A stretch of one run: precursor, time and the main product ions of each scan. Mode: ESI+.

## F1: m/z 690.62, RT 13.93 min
**vs [over 70%]** 549.49, 575.50
**m [10 to 30%]** 673.50, 690.50
**w [up to 10%]** 303.47, 690.56, 575.55, 521.46, 341.23, 80.89, 240.70, 217.94, 65.22, 206.75

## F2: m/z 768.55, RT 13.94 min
**vs [over 70%]** 653.54
**m [10 to 30%]** 579.53, 211.92, 340.24, 155.01, 211.91, 768.55
**w [up to 10%]** 312.24, 211.95, 709.48, 342.31, 211.94, 341.30, 311.24

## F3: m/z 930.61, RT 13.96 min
**vs [over 70%]** 211.92
**s [30 to 70%]** 211.96, 211.91, 211.95, 211.96, 211.93
**m [10 to 30%]** 303.49
**w [up to 10%]** 211.89, 908.62, 548.91, 259.53, 698.26, 73.03, 214.80

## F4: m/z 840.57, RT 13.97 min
**vs [over 70%]** 546.79
**s [30 to 70%]** 720.46, 742.45, 244.90
**m [10 to 30%]** 712.75, 528.78, 644.76
**w [up to 10%]** 626.76, 840.91, 65.17, 219.14, 263.40, 616.34, 347.55

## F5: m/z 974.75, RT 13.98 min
**vs [over 70%]** 211.92
**s [30 to 70%]** 211.90, 211.95, 211.94, 211.93
**m [10 to 30%]** 211.96
**w [up to 10%]** 211.89, 211.97, 682.69, 320.78, 80.15, 71.33, 67.53, 68.84

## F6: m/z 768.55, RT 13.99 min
**vs [over 70%]** 653.54
**m [10 to 30%]** 579.54, 155.01, 342.31, 709.48
**w [up to 10%]** 712.89, 768.55, 312.24, 341.30, 311.24, 343.31, 585.48, 294.23, 313.24

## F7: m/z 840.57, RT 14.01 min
**vs [over 70%]** 720.46, 546.79
**s [30 to 70%]** 742.44, 244.90, 644.76
**m [10 to 30%]** 528.78, 292.13, 712.97
**w [up to 10%]** 840.42, 712.91, 626.75, 732.99, 184.07, 65.10

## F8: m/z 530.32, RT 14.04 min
**vs [over 70%]** 211.92
**m [10 to 30%]** 495.44, 359.21, 530.37, 211.96, 211.95, 211.94, 485.34, 257.21, 133.09
**w [up to 10%]** 211.97, 313.27, 211.98, 291.23

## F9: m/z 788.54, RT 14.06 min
**vs [over 70%]** 211.91
**m [10 to 30%]** 184.07, 211.94, 211.94, 211.96, 211.95
**w [up to 10%]** 603.53, 742.44, 244.90, 247.96, 759.53, 250.51, 77.30, 88.32

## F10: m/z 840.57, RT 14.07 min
**vs [over 70%]** 720.46, 244.90, 546.79
**s [30 to 70%]** 742.44, 292.13
**m [10 to 30%]** 644.76, 711.87, 184.07, 528.78
**w [up to 10%]** 822.41, 840.42, 303.50, 105.68, 441.61

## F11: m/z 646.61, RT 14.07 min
**vs [over 70%]** 211.92
**m [10 to 30%]** 211.95, 303.49, 211.90, 211.95, 211.94
**w [up to 10%]** 211.96, 646.52, 211.97, 241.76, 86.11, 71.44, 306.01, 116.24

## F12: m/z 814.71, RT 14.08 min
**vs [over 70%]** 211.70
**s [30 to 70%]** 164.01, 629.54, 673.52
**m [10 to 30%]** 184.07, 814.53
**w [up to 10%]** 771.49, 120.97, 77.36, 651.53, 73.97, 65.18, 336.92, 721.84

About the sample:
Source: Saccharomyces cerevisiae
Instrument: Q Exactive
Study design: Targeted lipidomics validation of LipidCreator transition lists in a yeast lipid matrix. Target lipids were spiked into Saccharomyces cerevisiae extract alongside decoy lipids to assess true and false identifications. No experimental group comparison is designed.
Material: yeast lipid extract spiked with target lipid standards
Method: LC-MS PRM, Q Exactive HF, C18 reverse phase
Dataset: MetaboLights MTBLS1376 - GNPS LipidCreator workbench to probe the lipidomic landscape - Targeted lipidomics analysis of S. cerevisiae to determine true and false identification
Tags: GNPS Metabolomics MetaboLights
Accession: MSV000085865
